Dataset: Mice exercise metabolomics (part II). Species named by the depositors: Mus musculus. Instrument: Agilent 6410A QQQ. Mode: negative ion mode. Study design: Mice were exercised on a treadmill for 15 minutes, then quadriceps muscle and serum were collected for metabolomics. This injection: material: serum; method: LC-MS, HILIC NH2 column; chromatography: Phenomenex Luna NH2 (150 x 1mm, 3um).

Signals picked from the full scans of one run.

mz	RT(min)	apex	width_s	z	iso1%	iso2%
212.939	28.74	7.2e2	6	-	-	-
209.940	28.76	1.9e3	34	-	-	-
487.286	28.76	1.2e3	26	-	-	-
211.936	28.76	6.9e2	14	-	-	-
275.113	28.78	1.3e3	37	-	-	-
233.049	28.78	1.0e3	6	-	-	-
287.917	28.79	1.8e3	41	-	-	-
274.059	28.79	1.2e3	10	-	-	-
329.103	28.79	9.0e2	16	-	-	-
271.094	28.79	8.7e2	10	-	-	-
186.980	28.79	7.4e2	17	-	-	-
241.222	28.81	9.3e2	23	-	-	-
143.112	28.83	1.9e3	93	-	-	-
280.989	28.83	1.2e3	32	-	-	-
209.071	28.84	1.5e3	31	-	-	-
377.093	28.84	8.3e2	19	-	-	-
366.889	28.84	8.3e2	7	-	-	-
337.902	28.84	7.8e2	21	-	-	-
327.027	28.86	1.0e3	7	-	-	-
136.896	28.86	9.1e2	69	-	-	-
337.905	28.86	8.1e2	34	-	-	-
316.069	28.86	7.3e2	30	-	-	-
259.925	28.88	1.0e3	28	-	-	-
292.899	28.89	1.6e3	7	-	-	-
230.993	28.89	1.2e3	19	-	-	-
180.996	28.89	7.1e2	28	-	-	-
330.088	28.91	7.7e2	48	-	-	-
115.082	28.93	1.5e3	14	-	-	-
275.116	28.93	1.1e3	6	-	-	-
345.097	28.93	9.2e2	16	-	-	-
248.049	28.94	1.8e3	69	-	-	-
263.059	28.94	1.4e3	36	-	-	-
219.850	28.94	1.2e3	94	-	-	-
214.919	28.94	1.2e3	51	-	-	-
330.983	28.94	1.1e3	15	-	-	-
332.923	28.94	1.1e3	25	-	-	-
195.815	28.94	8.5e2	26	-	-	-
190.022	28.94	8.1e2	11	-	-	-
366.893	28.94	7.7e2	6	-	-	-
171.108	28.94	7.4e2	23	-	-	-
388.134	28.94	7.4e2	9	-	-	-
364.896	28.96	1.5e3	13	-	-	-
234.011	28.96	7.6e2	8	-	-	-
276.936	28.96	7.5e2	22	-	-	-
357.005	28.96	7.5e2	27	-	-	-
259.931	28.96	7.3e2	7	-	-	-
501.272	28.96	7.1e2	10	-	-	-
635.359	28.96	7.0e2	73	-	-	-
121.034	28.99	1.1e3	57	-	-	-
253.020	28.99	9.6e2	27	-	-	-
297.831	28.99	9.4e2	6	-	-	-
503.284	28.99	8.7e2	10	-	-	-
806.990	29.01	8.3e2	21	-	-	-
205.060	29.01	7.7e2	21	-	-	-
211.940	29.01	7.2e2	8	-	-	-
274.056	29.04	1.2e3	13	-	-	-
211.070	29.04	1.0e3	9	-	-	-
199.173	29.06	1.0e3	30	-	-	-
293.183	29.08	1.0e3	33	-	-	-
250.990	29.08	9.5e2	12	-	-	-
186.978	29.08	7.9e2	50	-	-	-
694.959	29.09	9.4e2	49	-	-	-
486.260	29.09	7.5e2	30	-	-	-
286.105	29.09	7.5e2	32	-	-	-
257.824	29.11	1.5e3	73	-	-	-
372.139	29.11	7.2e2	57	-	-	-
334.152	29.11	7.1e2	33	-	-	-
235.189	29.13	1.2e3	14	-	-	-
233.049	29.13	8.6e2	7	-	-	-
289.914	29.13	7.9e2	86	-	-	-
261.130	29.13	7.8e2	9	-	-	-
326.037	29.14	9.3e2	7	-	-	-
212.939	29.14	8.4e2	18	-	-	-
211.066	29.16	8.8e2	8	-	-	-
173.964	29.18	1.5e3	28	-	-	-
503.274	29.18	8.6e2	17	-	-	-
529.285	29.18	7.0e2	19	-	-	-
341.038	29.19	1.0e3	8	-	-	-
501.266	29.19	7.9e2	26	-	-	-
192.073	29.19	7.8e2	22	-	-	-
209.071	29.21	1.6e3	78	-	-	-
271.091	29.21	1.1e3	37	-	-	-
155.950	29.21	8.5e2	37	-	-	-
270.942	29.21	7.3e2	15	-	-	-
272.888	29.23	1.8e3	82	-	-	-
256.239	29.23	1.4e3	26	-	-	-
211.936	29.23	1.1e3	29	-	-	-
199.173	29.23	1.0e3	10	-	-	-
394.980	29.23	7.9e2	119	-	-	-
209.939	29.24	1.9e3	29	-	-	-
275.111	29.26	1.0e3	39	-	-	-
470.258	29.26	7.2e2	67	-	-	-
227.206	29.28	1.8e3	58	-	-	-
274.058	29.28	1.4e3	20	-	-	-
198.959	29.28	7.1e2	79	-	-	-
177.048	29.29	1.5e3	10	-	-	-
250.989	29.29	9.0e2	10	-	-	-
263.063	29.33	1.3e3	14	-	-	-
350.864	29.33	7.2e2	43	-	-	-
288.072	29.33	7.2e2	27	-	-	-
331.108	29.34	8.0e2	7	-	-	-
494.973	29.34	7.9e2	54	-	-	-
221.849	29.38	8.2e2	7	-	-	-
297.826	29.39	1.1e3	10	-	-	-
280.989	29.39	1.1e3	17	-	-	-
235.186	29.41	1.6e3	114	-	-	-
364.893	29.41	1.5e3	146	-	-	-
314.912	29.41	1.2e3	11	-	-	-
444.977	29.41	9.3e2	53	-	-	-
327.028	29.41	9.2e2	6	-	-	-
271.163	29.41	7.9e2	43	-	-	-
130.998	29.41	7.7e2	36	-	-	-
444.983	29.43	8.7e2	13	-	-	-
806.991	29.44	9.4e2	106	-	-	-
291.101	29.44	7.7e2	14	-	-	-
341.041	29.44	7.6e2	8	-	-	-
209.938	29.46	1.8e3	32	-	-	-
314.910	29.46	1.1e3	67	-	-	-
332.920	29.46	9.4e2	118	-	-	-
503.278	29.46	7.3e2	10	-	-	-
285.052	29.48	1.0e3	16	-	-	-
192.076	29.48	7.8e2	22	-	-	-
1031.979	29.49	7.1e2	118	-	-	-
173.962	29.51	1.7e3	34	-	-	-
694.960	29.51	1.0e3	43	-	-	-
377.091	29.51	9.9e2	53	-	-	-
174.063	29.51	9.5e2	33	-	-	-
195.036	29.51	9.2e2	15	-	-	-
116.932	29.51	7.9e2	7	-	-	-
326.032	29.53	1.1e3	52	-	-	-
250.985	29.53	9.9e2	29	-	-	-
241.222	29.53	9.3e2	40	-	-	-
318.152	29.53	7.5e2	43	-	-	-
327.022	29.56	1.2e3	102	-	-	-
196.908	29.56	1.1e3	63	-	-	-
129.094	29.56	8.8e2	18	-	-	-
234.005	29.56	7.9e2	7	-	-	-
268.907	29.56	7.3e2	54	-	-	-
341.034	29.56	7.2e2	15	-	-	-
501.260	29.58	7.2e2	13	-	-	-
366.888	29.58	7.0e2	11	-	-	-
256.242	29.59	1.6e3	46	-	-	-
274.056	29.59	1.3e3	34	-	-	-
255.825	29.59	1.3e3	14	-	-	-
330.980	29.59	1.1e3	36	-	-	-
259.924	29.59	8.1e2	24	-	-	-
194.990	29.59	7.7e2	10	-	-	-
115.080	29.61	1.6e3	54	-	-	-
287.914	29.61	1.4e3	6	-	-	-
180.995	29.61	8.6e2	38	-	-	-
233.047	29.61	7.5e2	16	-	-	-
262.072	29.61	7.4e2	9	-	-	-
331.104	29.61	7.2e2	11	-	-	-
345.093	29.63	1.1e3	50	-	-	-
195.814	29.63	9.0e2	19	-	-	-
211.067	29.63	7.9e2	22	-	-	-
134.899	29.66	1.9e3	128	-	-	-
284.272	29.66	8.3e2	18	-	-	-
256.238	29.68	1.5e3	11	-	-	-
329.098	29.68	1.1e3	79	-	-	-
174.064	29.68	9.6e2	12	-	-	-
380.980	29.68	9.0e2	31	-	-	-
501.269	29.68	7.2e2	13	-	-	-
293.182	29.69	1.1e3	46	-	-	-
141.020	29.69	8.0e2	42	-	-	-
212.935	29.69	7.0e2	16	-	-	-
280.990	29.71	1.1e3	22	-	-	-
275.112	29.71	9.8e2	16	-	-	-
225.084	29.71	7.4e2	11	-	-	-
173.960	29.73	1.4e3	22	-	-	-
155.953	29.73	7.1e2	11	-	-	-
339.039	29.74	1.4e3	6	-	-	-
487.290	29.74	8.8e2	14	-	-	-
196.909	29.76	1.0e3	32	-	-	-
253.020	29.78	1.1e3	12	-	-	-
331.924	29.78	8.4e2	32	-	-	-
241.219	29.78	7.6e2	14	-	-	-
192.076	29.78	7.2e2	7	-	-	-
263.059	29.79	1.7e3	55	-	-	-
287.918	29.79	1.4e3	9	-	-	-
330.983	29.79	1.1e3	7	-	-	-
444.980	29.81	9.4e2	28	-	-	-
644.961	29.81	7.1e2	58	-	-	-
199.174	29.83	1.1e3	55	-	-	-
130.997	29.83	9.8e2	27	-	-	-
494.970	29.83	9.2e2	27	-	-	-
271.089	29.84	1.3e3	36	-	-	-
255.827	29.84	1.3e3	26	-	-	-
326.031	29.84	1.1e3	6	-	-	-
195.040	29.84	9.9e2	30	-	-	-
156.950	29.84	8.3e2	21	-	-	-
366.889	29.84	7.3e2	11	-	-	-
297.826	29.86	9.5e2	55	-	-	-
136.896	29.86	8.5e2	6	-	-	-
170.836	29.88	8.5e2	38	-	-	-
330.979	29.89	1.1e3	16	-	-	-
214.919	29.89	1.0e3	86	-	-	-
180.998	29.89	9.4e2	10	-	-	-
261.131	29.89	7.0e2	16	-	-	-
234.009	29.91	7.7e2	8	-	-	-
211.066	29.93	7.8e2	8	-	-	-
270.941	29.93	7.5e2	27	-	-	-
117.004	29.94	7.7e2	6	-	-	-
292.897	29.96	1.2e3	49	-	-	-
211.939	29.96	9.6e2	8	-	-	-
341.038	29.96	7.6e2	34	-	-	-
121.034	29.98	1.0e3	45	-	-	-
330.084	29.98	6.9e2	9	-	-	-
265.154	29.99	1.8e3	23	-	-	-
227.208	29.99	1.6e3	13	-	-	-
230.990	29.99	1.0e3	65	-	-	-
250.048	29.99	7.6e2	7	-	-	-
396.868	29.99	7.3e2	93	-	-	-
272.889	30.01	1.4e3	58	-	-	-
286.106	30.01	7.8e2	7	-	-	-
257.824	30.03	1.3e3	41	-	-	-
334.154	30.03	9.2e2	25	-	-	-
174.962	30.04	1.5e3	28	-	-	-
155.953	30.04	7.9e2	24	-	-	-
175.168	30.04	7.0e2	51	-	-	-
241.223	30.06	9.9e2	26	-	-	-
649.077	30.06	8.6e2	83	-	-	-
285.051	30.06	7.2e2	6	-	-	-
195.036	30.08	9.5e2	5	-	-	-
162.844	30.08	7.1e2	17	-	-	-
235.184	30.09	1.2e3	16	-	-	-
257.930	30.09	1.1e3	103	-	-	-
256.241	30.11	1.7e3	30	-	-	-
141.021	30.11	8.2e2	14	-	-	-
269.252	30.11	8.0e2	12	-	-	-
274.885	30.11	7.9e2	59	-	-	-
380.980	30.11	7.6e2	9	-	-	-
345.094	30.13	9.3e2	7	-	-	-
276.941	30.13	7.3e2	16	-	-	-
257.822	30.14	1.1e3	11	-	-	-
275.112	30.14	9.7e2	15	-	-	-
262.067	30.14	9.0e2	9	-	-	-
156.949	30.14	8.0e2	17	-	-	-
299.824	30.14	7.4e2	24	-	-	-
280.990	30.16	1.0e3	5	-	-	-
330.089	30.16	8.6e2	14	-	-	-
316.067	30.16	8.2e2	35	-	-	-
289.913	30.16	7.2e2	21	-	-	-
227.205	30.18	1.7e3	6	-	-	-
326.034	30.18	8.9e2	6	-	-	-
394.981	30.18	8.0e2	33	-	-	-
248.049	30.19	1.8e3	14	-	-	-
130.996	30.19	1.1e3	43	-	-	-
271.089	30.19	1.0e3	8	-	-	-
176.899	30.19	7.9e2	15	-	-	-
388.139	30.19	7.1e2	23	-	-	-
209.940	30.23	1.6e3	28	-	-	-
195.815	30.23	1.1e3	31	-	-	-
177.048	30.24	1.5e3	12	-	-	-
197.811	30.24	1.4e3	36	-	-	-
287.919	30.24	1.3e3	28	-	-	-
255.829	30.24	1.1e3	12	-	-	-
271.092	30.24	9.6e2	11	-	-	-
327.024	30.24	9.6e2	14	-	-	-
261.135	30.24	7.7e2	24	-	-	-
211.935	30.24	7.4e2	19	-	-	-
284.269	30.26	8.8e2	12	-	-	-
225.083	30.26	7.5e2	8	-	-	-
136.895	30.26	7.3e2	18	-	-	-
260.923	30.26	7.0e2	54	-	-	-
326.038	30.28	8.9e2	10	-	-	-
503.277	30.28	7.8e2	47	-	-	-
417.079	30.31	1.9e3	7	-	-	-
293.182	30.31	9.8e2	22	-	-	-
250.986	30.31	9.3e2	24	-	-	-
234.009	30.31	9.0e2	18	-	-	-
253.021	30.33	1.0e3	14	-	-	-
195.038	30.33	9.9e2	36	-	-	-
329.097	30.33	9.8e2	23	-	-	-
494.974	30.33	9.5e2	35	-	-	-
345.097	30.36	1.0e3	5	-	-	-
880.023	30.36	8.3e2	119	-	-	-
330.978	30.38	1.0e3	13	-	-	-
173.961	30.39	1.5e3	139	-	-	-
209.937	30.41	1.5e3	11	-	-	-
265.152	30.41	1.5e3	68	-	-	-
263.061	30.41	1.4e3	22	-	-	-
196.907	30.41	1.0e3	12	-	-	-
326.030	30.43	9.1e2	12	-	-	-
250.983	30.43	7.8e2	14	-	-	-
380.977	30.44	7.3e2	23	-	-	-
233.927	30.46	1.8e3	12	-	-	-
219.850	30.46	1.3e3	32	-	-	-
185.156	30.46	7.3e2	16	-	-	-
177.043	30.48	1.4e3	8	-	-	-
174.957	30.48	1.1e3	8	-	-	-
133.001	30.48	7.1e2	44	-	-	-
314.906	30.49	9.3e2	9	-	-	-
594.963	30.49	7.0e2	51	-	-	-
115.080	30.51	1.7e3	49	-	-	-
209.069	30.51	1.2e3	5	-	-	-
275.111	30.51	1.1e3	9	-	-	-
230.987	30.51	8.6e2	11	-	-	-
253.017	30.51	8.6e2	6	-	-	-
286.102	30.51	7.0e2	6	-	-	-
287.915	30.53	1.5e3	74	-	-	-
256.239	30.56	1.4e3	13	-	-	-
174.064	30.56	7.2e2	10	-	-	-
162.843	30.58	8.3e2	35	-	-	-
644.964	30.58	7.3e2	20	-	-	-
195.912	30.59	7.7e2	5	-	-	-
356.999	30.59	7.5e2	90	-	-	-
234.927	30.61	1.9e3	56	-	-	-
136.940	30.61	1.7e3	21	-	-	-
274.057	30.61	1.4e3	46	-	-	-
196.910	30.61	1.0e3	29	-	-	-
271.093	30.61	9.9e2	13	-	-	-
259.925	30.61	8.2e2	15	-	-	-
331.102	30.61	7.0e2	21	-	-	-
325.023	30.63	1.8e3	16	-	-	-
256.242	30.63	1.5e3	10	-	-	-
230.991	30.64	8.7e2	11	-	-	-
211.070	30.64	8.5e2	10	-	-	-
257.820	30.66	8.7e2	5	-	-	-
280.986	30.66	8.6e2	11	-	-	-
174.960	30.68	1.4e3	12	-	-	-
194.989	30.68	7.5e2	16	-	-	-
255.828	30.69	1.2e3	27	-	-	-
694.958	30.69	1.0e3	59	-	-	-
327.023	30.69	1.0e3	18	-	-	-
129.095	30.71	9.1e2	15	-	-	-
209.938	30.74	1.7e3	154	-	-	-
230.994	30.74	9.4e2	19	-	-	-
121.035	30.74	8.6e2	18	-	-	-
262.073	30.74	7.8e2	17	-	-	-
341.039	30.74	7.6e2	6	-	-	-
143.112	30.76	1.9e3	27	-	-	-
195.817	30.76	1.0e3	11	-	-	-
388.137	30.76	7.3e2	23	-	-	-
248.050	30.78	1.8e3	25	-	-	-
487.291	30.78	9.0e2	47	-	-	-
297.831	30.78	8.1e2	12	-	-	-
129.098	30.78	7.9e2	7	-	-	-
253.020	30.81	1.0e3	18	-	-	-
136.895	30.81	8.7e2	42	-	-	-
121.033	30.83	1.4e3	52	-	-	-
225.083	30.83	9.2e2	41	-	-	-
345.093	30.84	1.2e3	34	-	-	-
257.930	30.84	9.1e2	26	-	-	-
234.007	30.84	8.9e2	45	-	-	-
331.109	30.84	7.3e2	24	-	-	-
250.046	30.84	7.2e2	6	-	-	-
312.915	30.86	1.8e3	10	-	-	-
275.111	30.86	9.3e2	20	-	-	-
195.042	30.86	8.7e2	24	-	-	-
291.104	30.86	7.3e2	12	-	-	-
211.068	30.88	8.6e2	50	-	-	-
350.861	30.88	7.9e2	22	-	-	-
326.034	30.89	9.7e2	41	-	-	-
129.094	30.89	9.5e2	6	-	-	-
262.070	30.89	7.7e2	15	-	-	-
180.997	30.91	9.4e2	24	-	-	-
644.961	30.91	8.5e2	77	-	-	-
297.826	30.91	8.3e2	65	-	-	-
289.916	30.91	7.1e2	15	-	-	-
380.980	30.93	7.2e2	75	-	-	-
292.895	30.94	1.2e3	7	-	-	-
155.951	30.94	7.8e2	13	-	-	-
219.848	30.94	7.4e2	18	-	-	-
233.928	30.96	1.9e3	177	-	-	-
177.046	30.98	1.7e3	51	-	-	-
250.986	30.98	8.4e2	23	-	-	-
341.034	30.98	8.1e2	28	-	-	-
260.921	30.98	7.0e2	5	-	-	-
136.940	31.01	1.6e3	45	-	-	-
230.990	31.03	1.1e3	33	-	-	-
233.042	31.03	7.2e2	5	-	-	-
233.000	31.04	1.4e3	7	-	-	-
330.086	31.04	9.0e2	37	-	-	-
314.910	31.06	1.2e3	67	-	-	-
331.110	31.08	7.2e2	7	-	-	-
272.888	31.09	1.2e3	14	1	27	-
330.977	31.09	9.6e2	34	-	-	-
332.920	31.09	9.3e2	73	-	-	-
253.016	31.09	9.1e2	8	-	-	-
130.998	31.09	9.0e2	16	-	-	-
287.916	31.11	1.2e3	39	-	-	-
275.109	31.11	1.1e3	28	-	-	-
196.907	31.11	9.0e2	35	-	-	-
649.077	31.13	7.8e2	57	-	-	-
177.045	31.14	2.0e3	122	-	-	-
286.108	31.14	8.1e2	38	-	-	-
274.056	31.16	1.7e3	20	-	-	-
115.078	31.16	1.3e3	7	-	-	-
256.240	31.18	1.5e3	48	-	-	-
241.220	31.18	1.0e3	74	-	-	-
331.103	31.18	8.7e2	25	-	-	-
293.181	31.18	8.1e2	71	-	-	-
234.924	31.19	1.7e3	14	-	-	-
744.955	31.19	1.1e3	351	-	-	-
310.905	31.19	8.8e2	48	-	-	-
292.896	31.21	1.1e3	25	-	-	-
487.287	31.21	9.1e2	15	-	-	-
250.044	31.21	7.6e2	29	-	-	-
141.020	31.23	8.0e2	59	-	-	-
